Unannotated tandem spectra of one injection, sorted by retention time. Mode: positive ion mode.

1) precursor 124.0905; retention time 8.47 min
"84.048","21"; "107.065","38"; "116.976","22"; "124.091","999"

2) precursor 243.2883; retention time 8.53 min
"81.075","258"; "85.107","188"; "159.074","200"; "179.983","458"; "184.890","235"; "198.177","223"; "225.110","188"; "243.290","999"

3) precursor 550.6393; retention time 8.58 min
"128.960","548"; "184.893","999"; "233.171","588"; "263.188","470"; "298.347","744"; "300.275","490"; "383.155","509"; "459.268","490"; "502.692","490"; "548.466","548"

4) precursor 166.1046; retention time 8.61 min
"81.046","139"; "107.056","122"; "124.089","999"; "125.078","89"; "125.097","239"; "149.093","111"

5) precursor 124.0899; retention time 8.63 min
"83.065","27"; "115.967","13"; "124.091","999"

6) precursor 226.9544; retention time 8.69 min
"90.982","999"; "117.985","89"; "158.965","365"; "161.970","89"; "179.975","63"; "183.108","67"; "184.991","146"; "185.016","63"; "204.972","54"

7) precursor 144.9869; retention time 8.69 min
"119.982","53"; "121.970","999"; "123.976","61"; "131.966","165"; "144.985","212"

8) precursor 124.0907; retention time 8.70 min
"82.071","7"; "83.068","18"; "85.082","9"; "115.965","7"; "124.091","999"

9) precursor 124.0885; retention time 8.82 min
"84.039","11"; "115.978","11"; "124.091","999"

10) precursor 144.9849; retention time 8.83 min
"80.945","31"; "121.970","999"; "131.964","129"; "144.983","264"

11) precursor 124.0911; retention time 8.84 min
"82.069","10"; "83.066","14"; "84.050","26"; "115.966","9"; "124.090","999"

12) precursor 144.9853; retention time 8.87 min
"104.049","47"; "118.952","30"; "119.979","57"; "121.970","999"; "123.969","74"; "131.963","122"; "144.986","269"

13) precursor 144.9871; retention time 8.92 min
"121.928","31"; "121.970","999"; "123.967","72"; "131.966","135"; "132.963","36"; "144.986","355"

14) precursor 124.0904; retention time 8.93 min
"83.066","29"; "96.051","21"; "115.962","8"; "124.091","999"

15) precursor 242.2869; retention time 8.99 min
"85.104","65"; "90.984","105"; "107.970","69"; "134.059","62"; "184.890","48"; "185.104","57"; "200.995","60"; "242.288","999"

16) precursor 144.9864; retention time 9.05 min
"121.970","999"; "123.968","33"; "131.965","117"; "144.988","219"

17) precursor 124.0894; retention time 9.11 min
"83.050","11"; "83.066","12"; "98.954","9"; "107.062","7"; "124.091","999"

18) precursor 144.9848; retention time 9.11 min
"121.969","999"; "123.968","70"; "131.965","105"; "144.985","262"

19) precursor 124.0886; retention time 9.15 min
"83.065","23"; "107.065","8"; "116.975","9"; "124.091","999"

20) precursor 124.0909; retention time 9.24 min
"83.066","19"; "103.958","13"; "105.962","10"; "116.980","10"; "124.091","999"

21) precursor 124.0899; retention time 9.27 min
"80.926","15"; "83.064","28"; "84.059","16"; "101.953","11"; "107.060","9"; "116.977","17"; "124.091","999"

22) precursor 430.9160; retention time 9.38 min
"90.983","396"; "158.967","173"; "165.090","190"; "192.909","89"; "226.955","999"; "227.957","139"; "294.952","91"; "428.354","238"; "429.294","262"; "429.367","195"

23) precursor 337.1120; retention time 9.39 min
"95.091","326"; "107.053","442"; "123.045","461"; "190.969","403"; "214.087","653"; "269.084","346"; "269.151","384"; "335.193","999"

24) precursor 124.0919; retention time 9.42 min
"83.065","17"; "84.044","7"; "84.089","7"; "107.062","13"; "115.965","5"; "124.091","999"

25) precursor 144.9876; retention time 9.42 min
"121.970","999"; "122.972","45"; "123.968","52"; "131.967","101"; "144.985","234"

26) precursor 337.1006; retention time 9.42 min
"186.993","55"; "190.906","76"; "195.178","31"; "200.946","32"; "208.914","47"; "226.952","47"; "268.968","49"; "268.997","29"; "335.222","157"; "337.103","999"

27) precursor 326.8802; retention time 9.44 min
"90.982","999"; "91.982","34"; "158.969","390"; "190.901","66"; "232.910","48"; "251.898","47"; "259.054","48"; "261.897","39"; "279.930","54"; "282.829","39"

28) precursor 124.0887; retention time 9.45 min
"83.068","17"; "113.843","13"; "115.947","9"; "124.091","999"

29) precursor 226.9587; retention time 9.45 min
"90.981","999"; "91.059","47"; "108.986","35"; "129.975","33"; "158.966","294"; "161.974","67"; "184.888","42"; "187.103","36"

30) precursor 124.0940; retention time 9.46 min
"83.065","12"; "85.082","13"; "86.892","11"; "124.091","999"

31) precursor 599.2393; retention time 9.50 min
"90.982","236"; "146.915","487"; "162.909","318"; "164.929","225"; "184.886","405"; "230.901","410"; "232.910","999"; "233.916","328"; "531.255","261"; "597.141","200"

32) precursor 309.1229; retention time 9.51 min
"90.979","628"; "97.105","628"; "169.150","542"; "184.891","457"; "249.115","942"; "307.249","999"

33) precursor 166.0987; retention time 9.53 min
"85.046","72"; "97.020","58"; "107.065","83"; "110.076","60"; "124.091","999"; "125.110","78"; "148.088","69"; "166.102","852"

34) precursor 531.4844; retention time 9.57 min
"90.981","275"; "108.990","50"; "158.966","76"; "195.069","57"; "226.953","999"; "361.802","59"; "397.217","71"; "416.872","45"; "462.995","57"; "531.485","923"

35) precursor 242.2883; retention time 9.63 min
"90.979","61"; "92.953","40"; "107.972","38"; "148.121","48"; "158.965","48"; "179.984","42"; "187.121","48"; "215.137","65"; "228.890","38"; "242.288","999"

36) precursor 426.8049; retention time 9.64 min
"90.981","999"; "115.025","80"; "175.012","63"; "184.895","88"; "226.959","143"; "250.084","68"; "290.970","111"; "297.331","126"; "365.278","66"; "416.207","71"

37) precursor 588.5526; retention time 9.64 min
"80.953","247"; "218.923","242"; "226.952","188"; "264.267","236"; "284.819","209"; "352.809","295"; "352.899","204"; "450.885","209"; "570.525","236"; "588.551","999"

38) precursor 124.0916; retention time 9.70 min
"83.067","9"; "124.091","999"

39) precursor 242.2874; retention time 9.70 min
"85.105","98"; "107.974","118"; "161.977","31"; "185.071","34"; "194.125","45"; "203.098","55"; "216.121","31"; "228.891","34"; "242.285","999"

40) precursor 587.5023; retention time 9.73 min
"80.954","115"; "81.078","133"; "184.889","173"; "226.957","160"; "384.082","124"; "427.137","182"; "584.564","355"; "585.468","138"; "585.568","169"; "587.497","999"

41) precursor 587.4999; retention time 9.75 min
"80.952","350"; "119.089","290"; "216.929","299"; "226.951","307"; "280.307","461"; "344.986","418"; "566.550","487"; "584.481","299"; "584.566","999"; "585.572","504"

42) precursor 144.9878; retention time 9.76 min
"121.970","999"; "123.967","42"; "131.964","107"; "144.985","264"

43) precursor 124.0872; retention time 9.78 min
"83.065","33"; "84.048","13"; "107.065","25"; "108.067","9"; "124.091","999"

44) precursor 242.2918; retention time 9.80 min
"85.107","500"; "86.111","388"; "90.984","685"; "97.107","463"; "107.970","999"; "125.086","370"; "172.981","351"; "175.065","685"; "192.872","388"; "196.138","592"

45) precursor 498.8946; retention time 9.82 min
"90.981","311"; "158.969","379"; "159.973","122"; "182.883","103"; "184.893","89"; "226.954","999"; "362.935","225"; "431.915","92"; "432.069","84"; "497.330","116"

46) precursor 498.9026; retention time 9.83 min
"90.982","174"; "117.969","64"; "158.966","320"; "190.944","56"; "226.954","999"; "294.944","95"; "362.921","187"; "432.976","49"; "496.327","54"; "497.290","53"

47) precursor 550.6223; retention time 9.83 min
"184.890","284"; "200.938","229"; "238.839","238"; "298.347","999"; "319.058","229"; "356.072","284"; "439.353","238"; "512.992","275"; "530.360","358"; "542.397","403"

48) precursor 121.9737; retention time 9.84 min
"121.972","999"; "122.075","101"; "122.102","215"

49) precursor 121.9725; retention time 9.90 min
"98.002","72"; "121.972","999"

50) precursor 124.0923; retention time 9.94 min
"83.066","32"; "84.065","13"; "107.065","9"; "107.091","8"; "124.091","999"

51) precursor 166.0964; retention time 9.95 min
"96.944","79"; "124.090","999"; "125.073","117"; "125.088","87"; "148.089","200"

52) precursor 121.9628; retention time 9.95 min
"82.065","791"; "95.078","999"

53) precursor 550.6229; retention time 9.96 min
"137.055","20"; "159.121","23"; "226.953","40"; "266.289","19"; "278.286","57"; "291.244","20"; "298.349","59"; "299.197","24"; "299.326","19"; "550.629","999"

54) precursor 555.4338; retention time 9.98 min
"158.965","148"; "216.922","143"; "268.035","80"; "273.182","105"; "327.217","83"; "552.375","83"; "552.642","382"; "553.369","173"; "553.822","83"; "555.437","999"

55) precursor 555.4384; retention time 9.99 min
"216.924","56"; "327.227","396"; "328.235","70"; "385.274","53"; "420.887","50"; "505.375","59"; "552.638","117"; "553.424","62"; "553.841","70"; "555.440","999"

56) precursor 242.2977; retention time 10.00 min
"85.103","379"; "98.031","347"; "107.969","999"; "113.136","200"; "141.169","252"; "200.125","231"; "201.093","189"

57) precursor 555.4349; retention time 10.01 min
"158.967","94"; "273.181","189"; "274.185","90"; "327.227","405"; "438.858","78"; "509.431","71"; "530.138","110"; "552.631","292"; "553.640","74"; "555.435","999"

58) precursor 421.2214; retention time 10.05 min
"146.986","947"; "186.991","500"; "216.925","861"; "226.954","999"; "229.124","500"; "284.908","775"; "349.929","448"; "355.163","810"; "362.204","586"; "419.159","465"

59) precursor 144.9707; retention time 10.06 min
"121.970","999"; "123.968","97"; "131.965","103"

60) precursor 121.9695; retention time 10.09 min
"81.056","86"; "83.066","112"; "94.068","95"; "105.075","112"; "121.970","999"

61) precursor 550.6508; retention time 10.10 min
"158.967","284"; "264.274","663"; "298.348","999"; "489.001","293"; "530.348","284"; "534.524","663"; "534.562","284"; "535.479","534"; "535.518","379"; "547.279","336"

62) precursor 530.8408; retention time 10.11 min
"90.982","390"; "158.968","699"; "223.757","68"; "226.953","999"; "227.961","146"; "228.876","61"; "228.965","93"; "278.960","58"; "326.872","78"; "485.171","61"

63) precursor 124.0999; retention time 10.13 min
"83.066","999"; "103.048","440"; "107.063","799"

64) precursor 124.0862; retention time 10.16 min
"82.071","390"; "83.067","999"; "107.072","390"

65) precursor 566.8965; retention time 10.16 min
"90.981","279"; "158.970","375"; "226.953","999"; "293.165","86"; "294.933","130"; "350.993","99"; "362.922","395"; "371.039","130"; "385.865","77"; "430.920","317"

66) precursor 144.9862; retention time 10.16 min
"121.970","999"; "123.968","69"; "131.967","134"; "144.987","357"

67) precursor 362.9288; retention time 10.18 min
"90.982","703"; "158.966","593"; "226.911","32"; "226.953","999"; "227.956","32"; "319.058","36"; "361.165","61"

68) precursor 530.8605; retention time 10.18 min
"90.982","206"; "107.971","62"; "158.966","173"; "200.954","81"; "226.904","81"; "226.954","999"; "229.035","74"; "320.872","66"; "362.928","74"; "528.511","81"

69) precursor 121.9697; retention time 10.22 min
"103.959","47"; "104.013","47"; "121.971","999"

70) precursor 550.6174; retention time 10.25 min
"90.977","140"; "156.025","176"; "226.948","279"; "268.301","129"; "298.346","999"; "299.359","166"; "464.989","129"; "504.944","140"; "548.600","135"; "548.975","155"

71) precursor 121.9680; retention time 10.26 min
"121.079","68"; "121.970","999"; "122.102","168"; "122.430","43"

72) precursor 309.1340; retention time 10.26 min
"83.092","61"; "90.982","110"; "111.152","110"; "151.152","74"; "174.941","71"; "195.982","65"; "242.843","81"; "307.157","71"; "307.194","152"; "309.134","999"

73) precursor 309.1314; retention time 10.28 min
"90.981","54"; "108.127","57"; "172.985","76"; "189.100","67"; "211.053","76"; "242.925","80"; "249.131","99"; "307.064","54"; "307.184","51"; "309.129","999"

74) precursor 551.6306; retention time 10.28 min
"120.095","48"; "140.091","61"; "298.344","164"; "299.350","101"; "350.229","55"; "363.036","55"; "384.970","51"; "536.551","60"; "548.441","78"; "551.632","999"

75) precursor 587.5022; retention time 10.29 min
"90.981","418"; "158.968","999"; "216.923","418"; "271.025","358"; "352.896","522"; "381.217","373"; "420.806","433"; "420.886","433"; "452.966","388"; "457.915","597"

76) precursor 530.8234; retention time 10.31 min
"90.982","258"; "106.055","58"; "148.987","65"; "158.966","275"; "200.957","60"; "213.038","92"; "226.899","62"; "226.924","60"; "226.954","999"; "294.942","69"

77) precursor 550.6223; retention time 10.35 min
"180.986","22"; "226.960","33"; "266.286","18"; "296.325","27"; "298.348","41"; "403.185","21"; "412.031","18"; "438.172","18"; "489.366","25"; "550.627","999"

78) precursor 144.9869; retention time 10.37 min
"121.970","999"; "123.968","66"; "131.967","106"; "144.985","310"

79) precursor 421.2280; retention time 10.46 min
"146.983","126"; "158.968","123"; "185.001","65"; "216.925","103"; "217.925","65"; "221.051","156"; "243.943","68"; "321.142","120"; "353.949","71"; "421.234","999"

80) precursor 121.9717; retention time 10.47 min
"121.928","65"; "121.971","999"; "122.056","76"; "122.080","86"; "122.099","59"

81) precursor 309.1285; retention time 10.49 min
"90.978","568"; "152.970","261"; "159.120","538"; "237.113","999"; "240.907","415"; "241.038","353"; "241.060","338"; "291.204","277"; "307.021","292"; "307.222","261"

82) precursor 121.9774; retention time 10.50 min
"82.072","999"

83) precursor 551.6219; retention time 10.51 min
"133.103","131"; "210.043","112"; "237.110","121"; "298.350","999"; "350.992","155"; "385.194","112"; "416.988","116"; "548.034","112"; "549.477","121"; "550.121","238"

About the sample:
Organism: Homo sapiens
MS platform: impact
This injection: time: day 24; material: feces; method: C18 reverse phase, ESI positive, Maxis Impact HD; extract: ethanol-water (9:1); clinical group: healthy
Study: Malawi Legume Study
